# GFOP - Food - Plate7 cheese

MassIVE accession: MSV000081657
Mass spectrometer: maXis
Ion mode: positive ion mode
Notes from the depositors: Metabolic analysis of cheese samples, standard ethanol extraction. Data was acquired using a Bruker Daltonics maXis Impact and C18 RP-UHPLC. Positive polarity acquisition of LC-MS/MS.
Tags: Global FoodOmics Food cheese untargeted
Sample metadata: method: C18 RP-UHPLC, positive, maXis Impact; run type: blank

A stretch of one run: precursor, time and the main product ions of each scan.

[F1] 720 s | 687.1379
135.0034=2,496.8391=2,559.5172=3,670.7869=3,671.1248=2,671.4446=2,671.4910=1,685.4370=12,687.1357=100

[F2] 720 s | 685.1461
134.9984=43,176.0703=46,380.2475=78,447.2940=44,452.2826=44,467.3113=100,559.5189=47,591.3748=46,592.3693=43,667.4593=44,670.7828=49,671.1140=56,683.4386=64

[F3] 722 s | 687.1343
389.2460=2,438.2935=1,447.2759=1,496.3302=2,525.3524=2,621.4185=1,670.7755=2,671.1088=2,680.4646=1,684.4462=1,685.4399=8,687.1361=100

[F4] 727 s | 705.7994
135.0039=6,176.0632=5,686.7872=6,687.1405=15,690.1256=5,705.7974=100

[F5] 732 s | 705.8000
99.0818=3,394.2467=4,417.2498=3,568.8665=4,690.1342=7,690.4699=7,691.1512=4,705.7982=100

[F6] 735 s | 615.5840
135.0041=4,177.0683=3,615.5811=100

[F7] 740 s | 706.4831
135.0033=3,680.4702=2,706.4831=100

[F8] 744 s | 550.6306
135.0027=10,176.0661=9,547.3922=5,550.6309=100

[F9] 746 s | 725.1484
481.8048=5,685.4373=11,706.1500=10,706.4860=6,706.7996=5,707.4832=5,709.4919=4,725.1460=100

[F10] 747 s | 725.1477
452.2836=7,481.8075=4,685.4362=14,686.4361=4,706.1448=4,706.4776=8,709.4771=6,709.8138=7,725.1481=100

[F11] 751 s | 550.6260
135.0022=4,176.0650=11,550.6295=100

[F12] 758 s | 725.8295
685.4425=9,686.4435=7,725.8288=100

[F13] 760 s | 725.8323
135.0028=7,496.3348=8,685.4344=8,686.4448=5,725.8284=100
